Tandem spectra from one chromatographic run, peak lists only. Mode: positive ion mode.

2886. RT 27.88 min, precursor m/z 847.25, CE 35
ProductMz	rel_int
461.11	23
478.96	10
529.01	9
547.14	16
565.08	15
613.01	14
631.15	19
649.16	92
666.98	100
684.93	82
718.35	24
772.39	15
803.32	10
828.95	27

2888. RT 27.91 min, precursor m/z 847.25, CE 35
ProductMz	rel_int
461.14	21
479.09	10
547.12	14
564.99	17
613.08	11
631.05	21
649.18	100
667.00	91
684.92	82
718.34	10
772.32	13
803.20	11
811.04	11
829.04	24

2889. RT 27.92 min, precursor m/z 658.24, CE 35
ProductMz	rel_int
231.17	8
255.10	92
273.11	51
297.12	69
321.14	47
339.12	59
375.16	3
381.17	4
407.13	12
425.11	57
443.08	94
460.98	18
478.94	100
641.01	5

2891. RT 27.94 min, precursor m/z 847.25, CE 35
ProductMz	rel_int
461.15	16
527.10	9
547.15	12
564.93	14
571.10	9
613.09	13
631.22	19
649.17	97
666.96	100
684.49	11
685.11	71
772.29	14
811.07	10
829.02	27

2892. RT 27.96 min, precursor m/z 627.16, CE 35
ProductMz	rel_int
319.10	100
463.16	2
465.11	3
481.10	25

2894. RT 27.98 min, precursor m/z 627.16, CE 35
ProductMz	rel_int
319.09	100
481.08	25

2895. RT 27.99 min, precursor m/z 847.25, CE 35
ProductMz	rel_int
461.15	14
479.10	8
528.99	9
547.03	10
565.01	11
613.11	10
631.11	15
649.07	100
667.00	82
684.97	70
772.32	11
773.08	8
811.06	9
829.06	17

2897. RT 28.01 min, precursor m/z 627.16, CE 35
ProductMz	rel_int
319.08	100
464.90	3
480.55	2
481.16	24

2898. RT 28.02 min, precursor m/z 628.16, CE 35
ProductMz	rel_int
319.07	91
320.15	100
362.04	3
415.36	2
416.17	2
463.14	2
464.28	4
465.22	4
465.98	9
481.20	20
482.13	41
592.30	4
609.30	8
610.23	11

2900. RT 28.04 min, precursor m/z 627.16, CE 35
ProductMz	rel_int
319.09	100
464.90	3
481.08	26

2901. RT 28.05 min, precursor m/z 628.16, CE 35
ProductMz	rel_int
319.07	95
320.08	100
362.22	3
415.19	3
416.47	4
453.33	3
464.17	6
465.23	7
466.15	8
480.98	18
482.03	40
490.27	3
609.31	22
610.38	10

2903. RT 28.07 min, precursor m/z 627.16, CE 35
ProductMz	rel_int
319.10	100
465.10	3
481.02	25

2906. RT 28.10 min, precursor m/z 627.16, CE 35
ProductMz	rel_int
319.08	100
465.11	3
481.00	25

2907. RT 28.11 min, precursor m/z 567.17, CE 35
ProductMz	rel_int
429.04	6
447.10	8
459.19	7
471.22	2
483.16	3
495.21	5
500.18	3
501.14	8
513.03	12
531.15	66
548.61	24
549.24	100

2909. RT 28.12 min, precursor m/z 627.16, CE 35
ProductMz	rel_int
319.08	100
463.06	2
464.96	4
481.01	29
608.29	3
609.21	2

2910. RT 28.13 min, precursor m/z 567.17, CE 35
ProductMz	rel_int
411.14	2
429.10	7
447.10	6
459.22	5
483.08	3
495.11	3
501.11	5
513.14	10
531.16	58
549.08	100

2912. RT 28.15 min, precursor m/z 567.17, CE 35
ProductMz	rel_int
411.11	2
429.13	6
447.15	5
459.11	5
465.09	2
495.15	4
501.10	3
513.07	12
531.10	67
549.07	100

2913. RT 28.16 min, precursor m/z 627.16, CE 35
ProductMz	rel_int
319.16	100
361.15	3
413.29	2
414.25	4
463.09	3
465.20	3
481.10	30
591.17	3
608.33	19
609.27	10

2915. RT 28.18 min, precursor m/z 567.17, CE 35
ProductMz	rel_int
411.24	2
429.10	7
447.11	7
459.06	4
495.13	4
513.10	11
531.14	75
549.05	100

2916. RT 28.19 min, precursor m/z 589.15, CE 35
ProductMz	rel_int
425.14	10
443.19	13
451.18	2
469.11	5
499.18	5
529.19	4
535.23	5
553.14	26
571.20	100

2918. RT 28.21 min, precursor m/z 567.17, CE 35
ProductMz	rel_int
411.12	3
429.03	9
441.23	3
446.98	5
459.01	5
483.08	3
495.17	4
513.20	10
531.05	78
549.08	100

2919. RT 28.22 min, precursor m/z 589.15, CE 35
ProductMz	rel_int
425.22	10
443.17	13
451.18	2
469.15	5
481.26	2
499.12	5
511.13	2
529.24	4
535.13	5
553.18	26
571.15	100

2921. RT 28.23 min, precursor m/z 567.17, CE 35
ProductMz	rel_int
411.16	3
429.05	7
441.26	4
447.14	6
458.95	5
483.16	2
495.06	4
513.13	14
531.14	69
549.08	100

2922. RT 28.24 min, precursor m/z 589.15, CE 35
ProductMz	rel_int
425.16	10
443.22	13
451.17	2
469.16	5
481.17	2
499.16	5
511.21	2
529.13	4
535.21	5
553.19	27
571.17	100

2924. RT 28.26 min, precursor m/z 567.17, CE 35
ProductMz	rel_int
403.27	4
411.13	4
429.17	8
441.19	3
447.19	4
459.20	5
495.10	5
501.19	2
513.10	13
531.09	76
549.07	100

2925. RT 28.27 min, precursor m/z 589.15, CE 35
ProductMz	rel_int
425.15	10
443.17	14
469.19	5
481.21	2
499.15	5
511.24	2
529.19	4
535.16	6
553.16	27
571.18	100

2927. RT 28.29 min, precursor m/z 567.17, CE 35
ProductMz	rel_int
403.18	9
411.17	2
429.19	9
441.24	2
447.11	5
459.14	3
495.12	2
513.11	11
531.13	69
549.10	100

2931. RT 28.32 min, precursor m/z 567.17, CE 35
ProductMz	rel_int
349.28	3
403.21	18
411.09	3
429.24	7
447.04	6
459.04	2
476.92	2
483.18	2
495.19	3
501.13	3
513.15	15
531.06	75
549.09	100

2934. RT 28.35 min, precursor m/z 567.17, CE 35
ProductMz	rel_int
241.11	4
349.24	8
385.24	6
403.21	100
429.17	5
447.01	9
485.88	5
495.83	3
500.99	5
513.27	8
523.26	6
531.12	26
538.60	5
549.21	51

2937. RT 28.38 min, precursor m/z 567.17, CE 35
ProductMz	rel_int
349.24	5
403.16	100
405.10	9
413.14	4
438.27	6
485.82	6
492.22	5
505.09	5
513.04	9
523.12	6
531.06	20
539.41	5
549.12	50
553.82	4

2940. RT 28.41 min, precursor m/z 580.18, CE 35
ProductMz	rel_int
441.22	11
442.20	42
459.15	2
460.12	13
466.24	5
484.24	5
495.64	5
496.25	11
508.12	10
513.46	2
514.12	14
526.12	11
544.09	35
562.06	100

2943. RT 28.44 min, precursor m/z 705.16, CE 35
ProductMz	rel_int
457.22	20
499.16	39
543.14	100
619.23	4
661.21	24

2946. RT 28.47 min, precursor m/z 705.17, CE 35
ProductMz	rel_int
457.11	26
499.26	41
543.12	100
619.21	3
661.16	30

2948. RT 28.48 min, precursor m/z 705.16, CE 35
ProductMz	rel_int
457.21	30
499.14	40
543.14	100
619.15	3
661.16	32

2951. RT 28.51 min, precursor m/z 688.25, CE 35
ProductMz	rel_int
261.22	5
285.09	88
303.10	43
309.24	8
327.15	66
351.15	58
369.13	36
437.18	36
455.06	63
472.97	100
490.95	26
508.93	94
670.26	5
670.95	8

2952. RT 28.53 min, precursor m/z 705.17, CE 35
ProductMz	rel_int
457.11	48
499.19	39
543.12	100
619.18	5
661.16	48

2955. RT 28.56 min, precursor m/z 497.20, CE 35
ProductMz	rel_int
245.07	2
249.22	2
271.06	3
289.07	11
411.24	13
435.24	6
453.25	100
479.22	6

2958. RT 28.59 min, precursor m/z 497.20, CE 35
ProductMz	rel_int
245.15	3
249.16	2
271.18	3
289.08	12
411.26	15
435.32	6
453.23	100
479.21	6

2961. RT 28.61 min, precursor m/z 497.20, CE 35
ProductMz	rel_int
245.12	3
249.23	3
271.17	3
289.07	13
411.24	13
435.24	6
453.26	100
479.28	6

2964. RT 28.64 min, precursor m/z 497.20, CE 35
ProductMz	rel_int
245.09	3
249.19	3
271.09	3
289.05	12
411.27	14
435.23	6
453.23	100
479.19	5

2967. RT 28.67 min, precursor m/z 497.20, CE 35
ProductMz	rel_int
245.06	3
249.15	2
271.13	3
289.16	12
411.23	14
435.27	6
453.27	100
479.23	6

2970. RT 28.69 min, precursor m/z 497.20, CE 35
ProductMz	rel_int
245.06	3
271.03	3
289.11	11
411.20	14
435.29	7
453.24	100
479.19	6

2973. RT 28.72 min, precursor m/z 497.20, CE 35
ProductMz	rel_int
245.10	3
249.18	3
271.02	3
289.18	13
393.25	2
411.30	14
435.30	6
453.27	100
479.23	6

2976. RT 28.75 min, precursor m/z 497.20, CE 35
ProductMz	rel_int
245.14	3
249.13	2
271.05	3
289.04	11
393.30	3
411.31	13
435.28	6
453.23	100
479.19	6

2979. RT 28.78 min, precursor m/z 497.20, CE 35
ProductMz	rel_int
245.15	3
249.28	3
271.16	3
289.07	11
393.24	4
411.24	12
435.32	6
453.22	100
479.17	5

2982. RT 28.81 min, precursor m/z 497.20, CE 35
ProductMz	rel_int
245.11	3
249.25	2
271.07	3
287.12	2
289.06	10
393.29	6
411.22	10
435.23	5
453.24	100
479.18	4

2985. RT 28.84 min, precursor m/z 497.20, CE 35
ProductMz	rel_int
245.08	2
271.18	3
289.12	10
393.30	7
411.31	11
435.31	4
453.25	100
479.27	5

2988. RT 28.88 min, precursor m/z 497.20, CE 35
ProductMz	rel_int
245.05	2
271.11	2
287.17	2
289.08	10
393.31	7
411.29	10
435.22	4
453.26	100
479.17	5

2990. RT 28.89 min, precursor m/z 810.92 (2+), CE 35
ProductMz	rel_int
666.06	22
679.83	46
680.51	40
722.39	13
723.02	12
736.36	100
737.01	73
787.89	18
788.52	13
793.56	13
1065.47	14
1164.53	30
1165.58	15
1221.55	13

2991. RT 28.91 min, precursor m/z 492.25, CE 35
ProductMz	rel_int
209.11	53
227.13	14
257.14	87
258.18	100
329.11	9
331.11	14
349.77	18
439.28	10
448.37	12
456.31	11
457.07	24
474.21	63
475.00	14
483.15	10

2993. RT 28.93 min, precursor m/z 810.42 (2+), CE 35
ProductMz	rel_int
666.07	22
679.86	54
680.50	38
722.39	11
723.06	11
736.35	100
737.02	79
787.85	17
788.56	17
793.70	15
1065.50	13
1164.53	30
1165.57	15
1221.57	13

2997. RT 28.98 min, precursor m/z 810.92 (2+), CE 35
ProductMz	rel_int
666.09	23
679.86	52
680.53	35
722.63	20
727.67	7
736.39	100
737.01	70
788.12	29
793.65	13
1065.47	12
1164.52	26
1165.57	14
1221.59	10
1222.55	8

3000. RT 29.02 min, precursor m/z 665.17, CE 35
ProductMz	rel_int
339.14	4
441.12	50
459.18	8
507.10	5
527.11	28
545.10	25
551.17	5
569.15	5
581.20	13
593.17	7
599.12	9
611.20	20
629.09	44
647.08	100

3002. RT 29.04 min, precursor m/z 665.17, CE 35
ProductMz	rel_int
339.22	5
441.18	56
459.12	9
507.10	6
527.11	29
545.08	24
551.19	6
569.24	5
581.13	15
593.10	9
599.07	9
611.18	20
629.08	42
647.07	100

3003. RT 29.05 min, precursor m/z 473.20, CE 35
ProductMz	rel_int
207.17	41
263.18	25
277.24	11
289.15	87
293.24	12
311.22	47
345.15	59
401.18	13
411.23	15
413.24	13
427.29	16
429.23	100
441.10	12
455.12	74

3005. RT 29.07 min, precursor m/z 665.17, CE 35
ProductMz	rel_int
339.14	5
441.11	56
459.15	10
507.11	6
527.10	30
545.18	26
551.21	6
569.11	6
581.11	14
593.13	8
599.13	10
611.11	18
629.15	44
647.06	100

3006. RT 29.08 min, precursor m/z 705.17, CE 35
ProductMz	rel_int
497.17	8
499.22	6
511.21	5
515.23	8
541.20	10
559.15	16
585.14	7
607.25	6
625.18	28
643.25	50
651.15	5
661.26	30
669.12	35
687.14	100

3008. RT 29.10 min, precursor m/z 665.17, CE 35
ProductMz	rel_int
339.14	4
441.14	55
459.06	9
507.13	7
527.14	30
545.08	25
551.16	6
569.16	6
581.16	14
593.20	8
599.14	9
611.18	19
629.09	43
647.07	100

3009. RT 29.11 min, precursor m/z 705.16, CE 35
ProductMz	rel_int
497.29	9
499.17	7
515.18	7
529.12	6
541.14	10
559.15	16
585.10	9
607.27	6
625.25	29
643.19	56
651.14	6
661.21	32
669.10	38
687.18	100

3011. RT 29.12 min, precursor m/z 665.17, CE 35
ProductMz	rel_int
339.19	5
441.14	52
459.14	10
507.19	7
527.13	28
545.07	24
551.11	5
569.22	6
581.18	13
593.20	8
599.16	10
611.10	19
629.08	45
647.09	100

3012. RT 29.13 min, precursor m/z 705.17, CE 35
ProductMz	rel_int
497.19	9
499.21	5
511.15	4
515.26	8
541.13	10
559.19	16
585.09	8
607.28	6
625.19	26
643.19	51
651.23	6
661.20	33
669.14	36
687.18	100

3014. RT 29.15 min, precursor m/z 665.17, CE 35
ProductMz	rel_int
339.12	4
441.13	53
459.20	9
507.21	6
527.20	31
545.06	28
551.13	6
569.10	6
581.07	14
593.21	9
599.18	9
611.13	21
629.11	43
647.07	100

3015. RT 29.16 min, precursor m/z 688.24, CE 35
ProductMz	rel_int
261.21	3
285.19	100
303.11	51
327.22	41
333.24	4
351.22	35
369.13	23
437.17	23
455.05	38
473.00	61
490.96	26
508.99	77
670.38	3
671.12	5

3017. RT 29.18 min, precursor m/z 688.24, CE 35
ProductMz	rel_int
261.20	3
285.09	100
303.20	48
309.19	3
327.16	38
333.10	4
351.12	37
369.22	23
437.18	20
455.05	40
473.04	64
490.95	25
508.96	80
671.06	7

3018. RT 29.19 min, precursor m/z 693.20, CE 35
ProductMz	rel_int
445.19	11
487.17	5
531.16	23
607.19	5
649.25	100

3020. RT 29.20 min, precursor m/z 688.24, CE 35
ProductMz	rel_int
261.19	4
285.12	100
297.17	4
303.22	48
309.23	4
327.16	46
351.13	38
369.14	25
437.11	23
455.16	38
472.97	66
491.02	25
508.93	83
670.96	9

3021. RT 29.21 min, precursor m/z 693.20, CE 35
ProductMz	rel_int
445.18	12
487.25	5
531.17	25
607.30	4
649.23	100

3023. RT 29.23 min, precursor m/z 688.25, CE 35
ProductMz	rel_int
285.12	100
297.15	4
303.10	51
327.15	42
333.22	4
351.15	39
369.22	25
437.19	24
455.04	41
473.00	64
490.97	23
508.37	10
509.01	74
670.82	8

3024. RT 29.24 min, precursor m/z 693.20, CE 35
ProductMz	rel_int
445.19	11
487.15	5
531.19	24
607.29	4
649.25	100

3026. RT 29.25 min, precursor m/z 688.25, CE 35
ProductMz	rel_int
261.10	4
285.16	100
303.19	49
309.16	4
327.17	42
333.19	4
351.21	36
369.14	24
437.11	21
455.12	38
473.01	64
490.98	28
508.95	75
671.01	6

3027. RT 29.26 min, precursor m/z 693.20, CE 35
ProductMz	rel_int
445.19	12
487.21	5
531.17	24
607.23	4
649.24	100

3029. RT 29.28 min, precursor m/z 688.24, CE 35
ProductMz	rel_int
285.12	100
297.12	4
303.06	48
309.16	4
327.20	40
333.15	4
351.13	34
369.21	22
437.20	19
455.02	34
473.07	64
490.95	26
508.95	76
671.12	6

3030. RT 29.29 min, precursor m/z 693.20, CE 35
ProductMz	rel_int
445.17	11
487.24	4
531.16	24
607.29	5
649.25	100

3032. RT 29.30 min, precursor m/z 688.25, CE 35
ProductMz	rel_int
261.09	3
285.08	100
303.22	49
309.14	3
327.23	44
333.24	3
351.21	40
369.20	24
437.10	22
455.03	40
473.00	65
491.02	27
508.92	84
671.03	9

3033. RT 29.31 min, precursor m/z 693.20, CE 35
ProductMz	rel_int
445.28	11
487.26	5
531.26	25
607.24	4
649.23	100

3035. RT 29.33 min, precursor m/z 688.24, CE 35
ProductMz	rel_int
261.22	5
285.13	100
297.21	4
303.10	48
309.25	4
327.13	40
351.08	36
369.25	26
437.15	22
455.01	38
473.03	62
491.03	26
508.95	84
671.10	5

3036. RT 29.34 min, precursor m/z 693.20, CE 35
ProductMz	rel_int
445.18	11
487.21	5
531.18	23
607.20	5
649.26	100

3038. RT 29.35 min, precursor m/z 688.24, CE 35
ProductMz	rel_int
261.20	5
285.10	100
297.22	4
303.12	50
327.19	39
333.24	4
351.14	36
369.23	22
437.10	23
455.05	38
472.97	65
490.97	28
508.92	80
670.96	7

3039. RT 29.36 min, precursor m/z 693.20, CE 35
ProductMz	rel_int
445.15	11
487.31	5
531.18	23
607.21	4
649.24	100

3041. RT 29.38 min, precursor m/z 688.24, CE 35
ProductMz	rel_int
261.19	8
285.22	100
297.16	4
303.12	51
327.19	45
351.19	39
369.17	26
437.20	24
451.18	5
455.04	39
473.01	64
490.97	27
508.94	91
670.84	10

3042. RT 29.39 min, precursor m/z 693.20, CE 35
ProductMz	rel_int
445.24	10
487.18	5
531.18	21
607.22	4
649.25	100

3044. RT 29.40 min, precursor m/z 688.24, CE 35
ProductMz	rel_int
261.18	12
285.17	100
303.20	55
327.13	43
351.23	42
369.12	24
437.12	25
451.05	11
455.04	47
473.06	75
490.96	25
508.39	12
508.99	80
671.08	7

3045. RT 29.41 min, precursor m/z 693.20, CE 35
ProductMz	rel_int
445.14	10
487.29	5
531.15	19
607.24	4
649.22	100

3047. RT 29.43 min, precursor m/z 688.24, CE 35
ProductMz	rel_int
261.18	21
285.10	100
303.18	47
327.15	41
351.15	40
369.20	22
413.13	6
437.11	21
451.09	18
452.09	8
455.11	37
473.07	67
490.96	27
508.93	82

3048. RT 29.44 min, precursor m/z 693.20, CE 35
ProductMz	rel_int
445.17	10
487.20	5
531.16	16
607.23	3
649.25	100

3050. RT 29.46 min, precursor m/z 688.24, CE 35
ProductMz	rel_int
261.19	28
285.18	100
303.11	53
327.11	46
351.17	42
369.16	26
422.97	10
437.09	24
451.12	43
452.16	11
455.04	48
473.03	60
490.93	23
508.99	95

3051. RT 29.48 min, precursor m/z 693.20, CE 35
ProductMz	rel_int
445.17	9
487.24	5
531.20	13
585.11	2
607.17	3
649.25	100

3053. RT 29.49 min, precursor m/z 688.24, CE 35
ProductMz	rel_int
261.07	31
285.18	100
303.16	54
327.20	39
351.18	48
369.22	18
413.09	14
437.11	21
451.08	34
452.17	25
455.12	37
472.99	60
491.08	27
508.92	80

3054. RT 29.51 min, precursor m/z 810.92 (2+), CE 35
ProductMz	rel_int
666.05	22
679.83	47
680.49	40
722.60	22
727.75	7
736.36	100
736.99	65
788.18	32
793.23	14
994.44	7
1065.49	13
1164.54	29
1165.59	15
1221.60	12

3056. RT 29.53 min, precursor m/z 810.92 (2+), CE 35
ProductMz	rel_int
666.10	16
680.04	55
681.03	6
722.62	13
736.57	100
737.43	10
788.08	18
793.25	9
1065.52	9
1066.49	5
1164.51	19
1165.55	10
1221.59	7
1222.54	6

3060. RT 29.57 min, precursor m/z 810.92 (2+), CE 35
ProductMz	rel_int
666.10	22
679.83	48
680.47	45
722.62	20
727.70	9
736.37	100
737.01	76
788.11	29
793.18	9
1065.48	11
1164.54	28
1165.57	16
1221.57	12
1222.61	8

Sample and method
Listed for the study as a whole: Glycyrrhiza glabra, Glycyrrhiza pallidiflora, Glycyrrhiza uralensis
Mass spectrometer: LTQ-FT (Thermo Fisher Scientific)
This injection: organism: Glycyrrhiza glabra; tissue: leaf; isolate: KDRI2022_SE34_GG0001
Dataset: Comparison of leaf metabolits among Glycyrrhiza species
